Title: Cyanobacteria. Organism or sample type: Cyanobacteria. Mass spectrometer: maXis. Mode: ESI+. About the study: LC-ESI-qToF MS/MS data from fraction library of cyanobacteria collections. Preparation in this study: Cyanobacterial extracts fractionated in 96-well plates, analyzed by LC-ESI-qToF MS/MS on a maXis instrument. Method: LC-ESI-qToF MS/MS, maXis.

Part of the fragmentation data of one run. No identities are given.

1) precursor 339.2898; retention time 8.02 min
|MZ|INTENSITY (%)|
|:-:|:-:|
|109.1015|3|
|131.0906|4|
|145.0456|2|
|153.0242|3|
|166.0280|2|
|183.0675|3|
|193.0535|2|
|197.0786|2|
|229.0871|2|
|235.9733|3|
|243.1384|2|
|273.1775|3|
|275.1137|3|
|276.1314|2|
|279.2491|2|
|281.1781|3|
|292.1157|2|
|294.2046|2|
|300.8716|2|
|301.1375|2|
|305.1782|2|
|311.1351|2|
|313.2099|3|
|317.7950|2|
|319.2123|2|
|319.2896|2|
|320.2978|2|
|321.2638|2|
|326.1410|2|
|327.0798|2|
|337.1082|2|
|337.1739|2|
|339.2871|100|

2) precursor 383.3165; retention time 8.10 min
|MZ|INTENSITY (%)|
|:-:|:-:|
|99.0476|7|
|105.0649|5|
|111.1117|5|
|138.0441|8|
|143.0795|6|
|147.1167|6|
|157.1043|7|
|167.0682|5|
|171.1159|8|
|173.0977|7|
|183.1159|6|
|185.1279|5|
|187.1481|5|
|188.0477|7|
|195.1164|9|
|197.1359|7|
|203.1769|5|
|211.1142|5|
|217.1135|6|
|240.0354|7|
|243.2127|6|
|250.1648|5|
|261.1497|6|
|267.2119|5|
|273.1462|6|
|297.8686|7|
|321.1902|5|
|325.2931|6|
|339.2381|6|
|341.1729|7|
|359.1827|5|
|363.3123|12|
|364.3044|20|
|369.2329|7|
|381.3393|5|
|383.3134|100|

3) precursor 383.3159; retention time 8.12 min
|MZ|INTENSITY (%)|
|:-:|:-:|
|109.1037|4|
|172.1173|4|
|175.1148|4|
|177.1646|4|
|179.0666|5|
|201.0437|5|
|209.1410|5|
|211.1492|4|
|215.0774|5|
|225.1668|4|
|251.1744|4|
|258.1552|11|
|273.1399|4|
|278.1461|5|
|285.6950|5|
|287.2345|4|
|303.2205|4|
|307.2436|9|
|308.2037|6|
|309.2108|4|
|313.2019|4|
|322.8749|5|
|325.2467|4|
|327.1627|4|
|331.2180|5|
|333.0897|4|
|338.1579|5|
|341.1763|7|
|362.1768|5|
|363.3019|11|
|364.3109|4|
|377.0802|6|
|381.1967|9|
|381.2429|5|
|381.3243|4|
|383.3119|100|

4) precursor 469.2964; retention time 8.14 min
|MZ|INTENSITY (%)|
|:-:|:-:|
|167.1070|7|
|171.0901|8|
|191.0980|7|
|200.9563|8|
|215.0512|9|
|224.2000|6|
|225.2147|10|
|229.1505|6|
|245.1537|6|
|254.1568|7|
|259.0699|7|
|265.1438|7|
|305.1019|9|
|320.8860|6|
|341.1512|6|
|343.2219|26|
|343.7994|11|
|344.2202|6|
|344.2572|9|
|372.2609|6|
|385.2090|8|
|387.2821|7|
|390.1860|7|
|402.6684|6|
|409.2691|6|
|415.2581|6|
|416.0656|6|
|435.3236|7|
|436.3333|7|
|437.3025|7|
|466.5361|38|
|467.2844|25|
|467.3966|6|
|467.5363|43|
|467.7893|7|
|469.2942|100|

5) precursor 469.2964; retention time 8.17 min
|MZ|INTENSITY (%)|
|:-:|:-:|
|135.0510|2|
|140.0649|2|
|154.0872|2|
|208.1003|2|
|218.9563|2|
|226.9502|2|
|240.2484|3|
|259.1659|2|
|265.9577|2|
|283.3415|3|
|289.0825|2|
|301.2204|3|
|311.1878|2|
|327.2094|3|
|328.7196|2|
|342.1977|3|
|343.2226|22|
|343.2705|3|
|344.2331|2|
|357.3935|2|
|361.2370|3|
|373.1636|2|
|379.1661|2|
|381.1336|3|
|387.2779|2|
|388.8855|2|
|402.2089|3|
|417.4833|2|
|445.9770|2|
|454.3677|2|
|466.5305|8|
|467.2813|11|
|467.3838|3|
|467.5340|4|
|467.7878|2|
|469.2913|100|

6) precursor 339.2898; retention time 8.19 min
|MZ|INTENSITY (%)|
|:-:|:-:|
|93.0714|9|
|155.0894|8|
|200.0035|6|
|205.0651|6|
|251.1638|7|
|259.9257|7|
|289.0925|6|
|293.2080|7|
|303.3104|6|
|336.3302|6|
|337.2702|20|
|339.2871|100|

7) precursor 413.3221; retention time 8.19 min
|MZ|INTENSITY (%)|
|:-:|:-:|
|91.0528|11|
|115.0642|8|
|131.0062|8|
|137.0171|10|
|145.0981|11|
|183.1106|8|
|185.0982|9|
|187.0801|10|
|203.1104|10|
|227.1403|9|
|233.1182|12|
|238.0998|8|
|265.1500|9|
|296.2084|8|
|300.2160|12|
|301.1799|13|
|331.2112|13|
|338.3370|9|
|339.2383|9|
|347.1869|12|
|350.2578|9|
|354.1386|9|
|354.2735|8|
|363.3175|9|
|367.1931|8|
|367.2600|9|
|369.2382|10|
|376.3190|17|
|378.2984|9|
|381.7321|10|
|391.2635|9|
|393.2688|12|
|395.2848|9|
|401.2594|9|
|411.3005|9|
|413.3204|100|

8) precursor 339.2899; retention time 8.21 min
|MZ|INTENSITY (%)|
|:-:|:-:|
|109.0642|7|
|121.0935|5|
|137.0335|5|
|153.9292|4|
|177.0215|4|
|182.8226|5|
|191.1062|5|
|207.0967|5|
|224.9160|4|
|233.0504|5|
|256.0450|5|
|271.3206|6|
|272.9393|5|
|275.1996|5|
|295.2024|4|
|296.0237|5|
|299.1756|8|
|302.2508|4|
|302.9501|8|
|309.1968|7|
|310.1074|6|
|313.1924|5|
|337.1895|4|
|337.2307|5|
|337.2610|6|
|339.2881|100|

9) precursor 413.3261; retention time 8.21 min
|MZ|INTENSITY (%)|
|:-:|:-:|
|95.0868|4|
|117.0734|4|
|128.0661|5|
|147.1168|5|
|157.1061|5|
|161.0977|10|
|173.1267|4|
|183.0757|4|
|183.0999|4|
|185.1010|6|
|189.0865|8|
|206.1011|5|
|227.0972|4|
|233.1190|5|
|236.1232|4|
|245.2253|4|
|254.1599|5|
|255.1063|4|
|271.0879|4|
|284.8814|4|
|316.1793|4|
|325.1749|4|
|347.1880|4|
|355.2934|4|
|367.1940|6|
|367.3026|7|
|370.2376|4|
|376.3177|8|
|377.2794|8|
|385.1698|4|
|393.2698|4|
|393.3478|5|
|395.1908|4|
|395.2957|7|
|405.2884|5|
|413.3230|100|

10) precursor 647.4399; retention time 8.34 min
|MZ|INTENSITY (%)|
|:-:|:-:|
|123.1368|11|
|133.1107|14|
|149.1323|14|
|191.0651|11|
|192.9930|10|
|203.1801|10|
|215.0600|10|
|215.1826|12|
|217.0582|10|
|235.1305|9|
|236.1326|9|
|243.0952|9|
|263.0577|9|
|268.0394|12|
|284.0995|9|
|286.1530|10|
|318.1965|12|
|328.6948|12|
|341.1823|22|
|342.1756|10|
|343.1962|100|
|344.1992|41|
|349.2111|11|
|357.2058|10|
|361.2065|37|
|368.2857|9|
|373.1948|11|
|397.3267|9|
|517.2604|10|
|526.2620|10|
|577.2783|10|
|578.2682|9|
|588.3821|9|
|615.8715|10|
|645.3126|11|
|647.4327|22|

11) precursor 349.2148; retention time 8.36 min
|MZ|INTENSITY (%)|
|:-:|:-:|
|147.1121|7|
|169.0940|6|
|189.1687|7|
|190.0649|6|
|196.1690|7|
|220.9312|6|
|228.1874|6|
|229.0993|8|
|246.9865|6|
|287.2414|6|
|288.2322|7|
|306.2729|5|
|329.3156|7|
|336.1299|8|
|344.1982|5|
|346.2024|6|
|347.1363|7|
|347.1880|11|
|347.2492|7|
|349.2100|100|

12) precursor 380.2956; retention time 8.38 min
|MZ|INTENSITY (%)|
|:-:|:-:|
|100.0735|4|
|104.9161|4|
|111.1169|6|
|116.9937|5|
|135.1135|5|
|140.9709|7|
|155.1022|5|
|191.0346|5|
|198.1194|5|
|212.0234|4|
|226.0876|7|
|229.1654|4|
|246.1237|5|
|251.1797|5|
|261.1145|5|
|263.0961|4|
|269.2298|5|
|285.2175|5|
|298.1128|6|
|302.1573|6|
|304.2563|10|
|311.9010|4|
|337.2435|5|
|339.2641|4|
|341.2318|4|
|349.6808|5|
|359.1453|6|
|361.1434|5|
|361.2911|7|
|362.2903|4|
|363.2966|6|
|367.1404|5|
|378.2095|5|
|378.2808|5|
|378.3264|7|
|380.2905|100|

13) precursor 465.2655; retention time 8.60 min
|MZ|INTENSITY (%)|
|:-:|:-:|
|143.0892|7|
|229.1567|7|
|233.1814|5|
|242.2891|6|
|247.1273|5|
|264.1467|6|
|273.1764|6|
|277.2044|5|
|299.1980|8|
|300.2096|6|
|311.2057|7|
|329.2013|5|
|329.2291|7|
|340.1889|6|
|341.1771|5|
|341.2067|9|
|342.1999|8|
|365.2593|8|
|367.1751|6|
|381.2040|5|
|406.2109|6|
|409.2291|5|
|431.2307|7|
|431.2842|6|
|432.2840|6|
|445.3725|6|
|462.1567|5|
|463.3113|9|
|465.2631|100|

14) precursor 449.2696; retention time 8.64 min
|MZ|INTENSITY (%)|
|:-:|:-:|
|123.0817|4|
|131.0499|5|
|146.0857|6|
|147.1195|4|
|155.1071|4|
|167.0430|4|
|178.9922|4|
|179.1014|4|
|191.1368|5|
|197.0762|8|
|203.1066|6|
|209.0896|4|
|212.0528|5|
|213.1585|5|
|226.9537|4|
|269.1487|4|
|277.8147|4|
|282.9068|4|
|292.8686|4|
|299.1934|8|
|311.1849|5|
|315.2887|4|
|321.2467|5|
|333.1920|4|
|341.2076|6|
|341.2362|9|
|347.1367|4|
|349.2165|4|
|367.2555|4|
|379.2816|4|
|393.9502|5|
|405.2531|6|
|419.2266|4|
|427.2314|4|
|447.2643|5|
|449.2682|100|

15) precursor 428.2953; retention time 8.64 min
|MZ|INTENSITY (%)|
|:-:|:-:|
|90.9790|44|
|112.1181|43|
|122.0571|53|
|141.1248|67|
|143.0846|54|
|149.1324|56|
|153.9517|52|
|199.1549|73|
|203.0669|54|
|206.8766|59|
|215.0953|65|
|226.9507|100|
|227.1007|48|
|227.1487|44|
|265.2025|43|
|283.2417|49|
|301.2169|48|
|322.7110|53|
|332.3424|48|
|339.1584|53|
|346.2362|48|
|370.2443|58|
|373.2682|56|
|391.2848|54|
|399.3251|49|
|410.3616|69|
|411.3782|68|
|412.2830|49|
|426.3000|31|

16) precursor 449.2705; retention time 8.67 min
|MZ|INTENSITY (%)|
|:-:|:-:|
|197.0797|9|
|198.9975|5|
|201.0128|4|
|223.1348|9|
|225.9801|5|
|237.0511|5|
|243.9432|7|
|257.2461|7|
|267.1506|5|
|299.1829|5|
|303.2346|6|
|341.2022|4|
|343.7812|7|
|352.8258|4|
|364.2216|6|
|370.1866|5|
|379.2946|6|
|381.0487|6|
|383.1885|5|
|383.3483|6|
|385.0453|5|
|400.3277|6|
|405.3170|6|
|407.2667|5|
|428.7916|7|
|434.3547|7|
|435.3353|5|
|446.2949|4|
|447.2142|6|
|447.2596|6|
|447.2749|9|
|447.3097|7|
|447.4120|5|
|449.2651|100|

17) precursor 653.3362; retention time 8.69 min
|MZ|INTENSITY (%)|
|:-:|:-:|
|104.9876|13|
|109.0976|10|
|142.0721|11|
|182.1023|11|
|192.9985|9|
|196.0409|14|
|201.0834|11|
|215.1331|10|
|226.9686|12|
|227.0975|10|
|255.1385|10|
|264.9464|11|
|299.1966|13|
|299.2345|9|
|317.2104|10|
|322.1890|10|
|325.2722|11|
|328.1070|11|
|332.2007|10|
|355.2396|9|
|357.1495|9|
|374.2415|17|
|399.2214|9|
|430.0909|12|
|485.3533|11|
|491.2467|11|
|520.8268|12|
|537.2126|12|
|553.8872|14|
|565.3029|9|
|569.3149|10|
|584.3772|10|
|634.4030|15|
|635.3006|10|
|651.3703|11|
|653.3320|100|

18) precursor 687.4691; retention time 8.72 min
|MZ|INTENSITY (%)|
|:-:|:-:|
|145.0673|9|
|149.1007|6|
|159.0381|6|
|163.0718|6|
|167.1020|6|
|167.1200|8|
|199.1098|6|
|213.9582|6|
|274.1081|6|
|288.9238|11|
|319.1238|6|
|341.1918|6|
|346.2359|6|
|347.1772|8|
|348.2498|6|
|353.2077|6|
|353.2730|9|
|354.2290|7|
|354.2628|6|
|355.2263|100|
|355.7215|5|
|356.2326|27|
|357.2297|26|
|365.2630|6|
|381.2001|6|
|396.2434|5|
|430.9208|6|
|431.2638|6|
|553.2923|5|
|555.2791|6|
|602.2803|6|
|611.2914|6|
|622.5029|6|
|665.2635|7|
|673.4044|6|
|685.4366|6|

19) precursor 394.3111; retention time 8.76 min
|MZ|INTENSITY (%)|
|:-:|:-:|
|132.9820|7|
|149.0957|6|
|152.0141|5|
|171.1187|6|
|181.0294|5|
|197.1346|5|
|199.1489|7|
|210.0949|7|
|214.1298|6|
|234.9961|5|
|235.1395|6|
|240.2392|5|
|265.1470|7|
|271.1535|5|
|277.9370|5|
|289.0792|7|
|307.2087|5|
|309.6871|8|
|311.1283|5|
|313.9890|6|
|335.3384|5|
|337.2619|5|
|340.1115|6|
|345.2055|7|
|353.2855|6|
|367.2473|5|
|368.2282|7|
|375.1889|7|
|377.2713|5|
|377.3122|7|
|379.2981|5|
|383.7299|5|
|386.8788|5|
|391.1476|9|
|392.1620|5|
|394.3080|100|

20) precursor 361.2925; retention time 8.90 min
|MZ|INTENSITY (%)|
|:-:|:-:|
|133.1014|6|
|135.1158|11|
|151.1001|7|
|151.1442|7|
|158.1107|6|
|158.9655|7|
|180.0934|7|
|195.1126|7|
|207.1225|8|
|208.1212|14|
|210.1411|6|
|221.1353|5|
|223.1257|6|
|226.9518|11|
|235.1469|11|
|236.1528|10|
|240.1097|7|
|249.1599|18|
|250.1700|25|
|251.1832|9|
|252.1839|9|
|253.1995|7|
|265.2526|6|
|277.1995|7|
|278.1893|6|
|317.1038|7|
|320.2937|15|
|321.2890|6|
|322.2980|6|
|341.2320|6|
|355.1847|6|
|356.0442|6|
|359.2624|6|
|359.3831|6|
|359.7115|7|
|361.2888|100|

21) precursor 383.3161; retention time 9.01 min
|MZ|INTENSITY (%)|
|:-:|:-:|
|131.9696|5|
|155.0649|4|
|155.0872|4|
|157.1014|4|
|165.0195|5|
|169.0994|4|
|172.1149|6|
|195.8765|5|
|199.1660|4|
|205.0798|4|
|210.9095|4|
|213.1555|6|
|225.1163|4|
|227.1396|4|
|249.1685|4|
|280.1916|4|
|283.2817|4|
|295.1958|12|
|296.1967|7|
|301.2064|4|
|308.8299|4|
|313.2038|16|
|314.2091|4|
|331.2187|11|
|332.2180|4|
|342.2405|4|
|349.2238|4|
|356.2700|5|
|360.2444|4|
|363.1931|5|
|363.2933|5|
|368.3470|4|
|380.2910|4|
|381.2411|4|
|381.3098|8|
|383.3114|100|

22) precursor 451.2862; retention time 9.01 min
|MZ|INTENSITY (%)|
|:-:|:-:|
|113.0557|8|
|174.0290|6|
|175.9510|6|
|176.0883|7|
|195.0974|8|
|209.1296|6|
|252.8768|6|
|257.1613|7|
|257.2506|6|
|287.1169|6|
|296.1919|5|
|314.7657|6|
|334.2717|6|
|337.2404|6|
|341.2030|6|
|343.2239|16|
|344.2163|6|
|352.2205|6|
|380.2915|5|
|381.3013|6|
|385.2407|6|
|408.2595|6|
|409.2534|4|
|412.3111|5|
|412.7275|10|
|426.3554|7|
|432.1903|6|
|449.2564|10|
|451.2803|100|

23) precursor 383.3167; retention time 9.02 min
|MZ|INTENSITY (%)|
|:-:|:-:|
|95.0850|4|
|135.1136|3|
|141.0160|3|
|155.0847|3|
|171.1229|4|
|177.0906|3|
|196.0214|3|
|211.1556|3|
|213.1351|3|
|223.1497|3|
|229.1145|3|
|235.1397|4|
|279.1597|3|
|295.1954|14|
|295.2609|4|
|296.1916|5|
|301.2180|7|
|303.2451|4|
|306.1425|3|
|313.2024|21|
|315.2178|3|
|317.1785|3|
|331.2159|17|
|332.2187|5|
|336.2176|3|
|341.2249|4|
|357.2548|3|
|360.2493|7|
|362.2623|3|
|363.3049|4|
|365.2873|5|
|366.3480|3|
|377.2314|3|
|381.3033|10|
|381.7172|3|
|383.3116|100|

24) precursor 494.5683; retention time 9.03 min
|MZ|INTENSITY (%)|
|:-:|:-:|
|186.9770|7|
|222.9119|6|
|226.9556|5|
|240.9248|6|
|242.2272|6|
|242.2808|8|
|291.0829|6|
|294.1368|6|
|323.1685|7|
|323.2186|8|
|327.2279|7|
|331.2111|6|
|348.2090|6|
|359.2137|6|
|363.7052|6|
|385.2484|7|
|419.7848|6|
|435.2824|6|
|438.2940|6|
|440.8352|6|
|443.1450|7|
|449.3929|6|
|451.0695|8|
|452.2708|8|
|453.2363|7|
|454.2920|7|
|454.3260|6|
|460.3102|6|
|480.2890|7|
|492.3502|6|
|492.5533|7|
|494.5637|100|

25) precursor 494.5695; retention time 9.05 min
|MZ|INTENSITY (%)|
|:-:|:-:|
|226.9520|14|
|288.9166|7|
|289.6856|7|
|308.2006|9|
|333.1482|6|
|356.9051|13|
|362.9314|6|
|391.2053|7|
|401.8903|9|
|407.2668|6|
|451.3359|6|
|453.2915|7|
|460.4256|6|
|491.3085|7|
|492.2796|7|
|492.5534|7|
|494.5629|100|

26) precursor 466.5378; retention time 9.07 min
|MZ|INTENSITY (%)|
|:-:|:-:|
|135.0512|7|
|226.9459|4|
|262.9255|6|
|283.0808|6|
|291.0898|4|
|293.2024|5|
|331.2221|4|
|342.1853|5|
|348.8891|5|
|351.2575|5|
|361.7835|5|
|403.0044|4|
|407.1664|7|
|413.3100|4|
|418.3833|4|
|430.3428|6|
|430.9045|5|
|440.1754|5|
|446.3940|5|
|457.3559|5|
|459.1923|5|
|464.5132|7|
|466.5345|100|

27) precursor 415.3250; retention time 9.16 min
|MZ|INTENSITY (%)|
|:-:|:-:|
|109.0684|8|
|111.1159|8|
|129.0704|9|
|145.0996|20|
|146.0758|8|
|148.1204|8|
|159.1158|8|
|171.1123|8|
|172.1357|11|
|173.0963|15|
|173.1320|9|
|177.0190|8|
|184.1275|10|
|187.1119|8|
|191.1475|8|
|192.1173|8|
|193.1145|12|
|193.2030|11|
|195.1694|8|
|197.1298|9|
|201.1651|8|
|211.1463|16|
|217.1950|14|
|219.2260|8|
|225.1771|9|
|263.2286|8|
|269.1924|13|
|287.1966|9|
|315.2635|10|
|324.2426|8|
|375.6594|9|
|379.2975|47|
|380.3009|21|
|397.3090|25|
|398.3194|13|
|415.3199|100|

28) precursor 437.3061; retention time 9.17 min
|MZ|INTENSITY (%)|
|:-:|:-:|
|114.9490|5|
|129.0681|4|
|159.0832|5|
|205.1850|5|
|235.0602|4|
|239.1731|5|
|251.1735|5|
|284.0826|5|
|311.2653|6|
|313.2594|5|
|333.2424|5|
|343.1613|4|
|345.7359|6|
|346.7952|4|
|349.2048|4|
|365.3085|4|
|367.1406|4|
|371.1174|5|
|386.2918|4|
|391.2797|4|
|395.2543|5|
|395.2899|4|
|419.2912|4|
|435.2554|4|
|437.3016|100|

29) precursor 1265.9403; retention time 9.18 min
|MZ|INTENSITY (%)|
|:-:|:-:|
|437.3024|100|
|438.3064|28|
|455.3131|10|
|851.6143|37|
|852.6174|20|
|853.6176|5|

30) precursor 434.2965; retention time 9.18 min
|MZ|INTENSITY (%)|
|:-:|:-:|
|157.1049|65|
|159.1209|75|
|175.0885|81|
|183.1134|62|
|226.9539|74|
|241.1704|33|
|275.2790|62|
|301.2101|56|
|323.1469|68|
|339.2166|57|
|363.3030|100|
|363.3672|62|
|364.3138|61|
|365.3025|68|
|368.8778|53|
|377.2852|58|
|379.2964|58|
|383.7845|49|
|391.1852|50|
|419.3117|81|
|431.1561|60|
|431.2636|96|
|431.3463|89|
|432.3016|53|

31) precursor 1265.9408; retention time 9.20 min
|MZ|INTENSITY (%)|
|:-:|:-:|
|437.3031|100|
|438.3052|30|
|439.3088|6|
|455.3120|8|
|851.6148|31|
|852.6184|14|
|853.6219|7|

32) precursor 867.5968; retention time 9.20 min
|MZ|INTENSITY (%)|
|:-:|:-:|
|208.9887|5|
|219.0980|5|
|291.2968|5|
|313.3829|4|
|338.1912|4|
|349.2794|4|
|379.8297|5|
|451.2760|4|
|453.2755|100|
|453.3452|4|
|454.2810|19|
|455.2774|18|
|457.1897|4|
|458.1989|4|
|463.2613|4|
|611.4097|5|
|613.3403|6|
|706.4049|5|
|852.5407|5|
|864.5084|6|

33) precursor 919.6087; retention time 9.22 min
|MZ|INTENSITY (%)|
|:-:|:-:|
|226.9499|19|
|267.1410|17|
|269.1388|22|
|301.2037|16|
|303.1135|18|
|369.1879|18|
|405.1929|16|
|419.3039|19|
|430.9335|18|
|437.2968|35|
|437.8818|18|
|453.2704|23|
|481.7865|20|
|500.8528|19|
|505.1693|17|
|505.2899|100|
|506.2964|63|
|508.5406|27|
|509.3426|24|
|511.2309|17|
|577.3069|19|
|581.2542|17|
|596.6426|18|
|609.2661|19|
|650.4144|19|
|677.9633|20|
|789.9801|28|
|790.4756|17|
|790.9985|21|
|795.4638|19|
|802.6201|18|
|845.0851|19|
|877.4371|17|
|915.8636|17|
|917.4726|22|
|917.5555|19|

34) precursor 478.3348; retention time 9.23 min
|MZ|INTENSITY (%)|
|:-:|:-:|
|136.1219|7|
|155.0327|5|
|158.1059|5|
|164.1054|5|
|177.1066|6|
|209.0464|6|
|213.1294|6|
|231.0710|5|
|235.1301|19|
|235.1520|7|
|256.2652|5|
|292.2523|7|
|343.1603|6|
|350.2101|5|
|355.1814|8|
|356.2738|7|
|375.1431|6|
|377.2354|6|
|381.3130|6|
|392.1901|5|
|406.2633|5|
|410.8696|5|
|421.2297|8|
|434.8053|5|
|435.2860|6|
|436.3380|5|
|437.3007|100|
|438.3084|27|
|439.3174|10|
|441.9979|5|
|445.7971|5|
|454.8057|5|
|455.3104|14|
|471.2767|5|
|475.2254|6|
|475.3742|6|

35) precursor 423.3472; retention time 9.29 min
|MZ|INTENSITY (%)|
|:-:|:-:|
|115.9670|8|
|133.1014|7|
|140.9687|6|
|151.1540|9|
|157.1012|8|
|158.9753|8|
|163.1480|6|
|173.0116|7|
|191.1751|9|
|214.9082|7|
|216.9174|7|
|220.9312|16|
|220.9519|9|
|226.9496|7|
|285.8870|6|
|288.9205|15|
|289.9259|6|
|313.1996|6|
|331.2159|6|
|343.1540|9|
|349.2420|10|
|357.1906|9|
|363.3104|7|
|369.8380|6|
|380.2990|7|
|393.2823|6|
|407.3548|6|
|407.3829|7|
|414.0099|6|
|421.2314|7|
|421.3151|9|
|423.3455|100|

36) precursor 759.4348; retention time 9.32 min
|MZ|INTENSITY (%)|
|:-:|:-:|
|132.0885|10|
|157.1063|10|
|186.1234|7|
|224.1706|8|
|226.9554|9|
|249.1213|8|
|280.1349|8|
|288.9103|6|
|323.8236|8|
|324.2213|9|
|331.1930|7|
|345.1739|7|
|365.0729|6|
|365.1909|6|
|374.9117|7|
|391.2104|8|
|423.3482|6|
|433.2294|8|
|449.2881|7|
|465.7751|7|
|479.0815|7|
|488.8630|7|
|524.3234|8|
|575.3182|15|
|576.3099|12|
|647.1290|7|
|719.0083|6|
|737.4482|11|
|745.4456|9|
|753.8322|7|
|755.4059|5|
|755.4692|7|
|757.4924|6|
|759.4277|100|

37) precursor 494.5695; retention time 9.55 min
|MZ|INTENSITY (%)|
|:-:|:-:|
|210.1127|5|
|226.9541|9|
|270.3222|5|
|271.3246|5|
|283.3088|7|
|288.9285|3|
|303.2108|5|
|362.9151|5|
|363.7057|4|
|383.3448|5|
|418.8968|5|
|471.8087|4|
|477.3412|4|
|477.3760|6|
|494.5672|100|

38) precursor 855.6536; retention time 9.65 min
|MZ|INTENSITY (%)|
|:-:|:-:|
|226.9480|5|
|227.9604|4|
|366.3231|5|
|436.3019|10|
|436.8095|6|
|437.2974|4|
|439.3183|100|
|440.3190|29|
|441.3190|9|
|443.3073|5|
|457.3238|13|
|458.3283|6|
|495.5660|4|
|855.6465|14|

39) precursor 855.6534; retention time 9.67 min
|MZ|INTENSITY (%)|
|:-:|:-:|
|362.9197|4|
|436.3026|6|
|436.8089|5|
|439.3164|100|
|440.3221|32|
|441.3190|5|
|457.2854|4|
|458.3250|6|
|855.6472|12|

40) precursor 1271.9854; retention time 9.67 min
|MZ|INTENSITY (%)|
|:-:|:-:|
|226.9491|7|
|227.1454|4|
|268.9981|4|
|399.4001|4|
|437.3038|4|
|439.3171|100|
|440.3198|36|
|441.3172|5|
|457.3237|9|
|458.3386|10|
|459.3297|5|
|504.2253|4|
|634.7535|4|
|647.7870|4|
|855.6451|24|
|856.6461|28|
|857.6512|10|
|1088.1199|4|
|1117.5984|4|
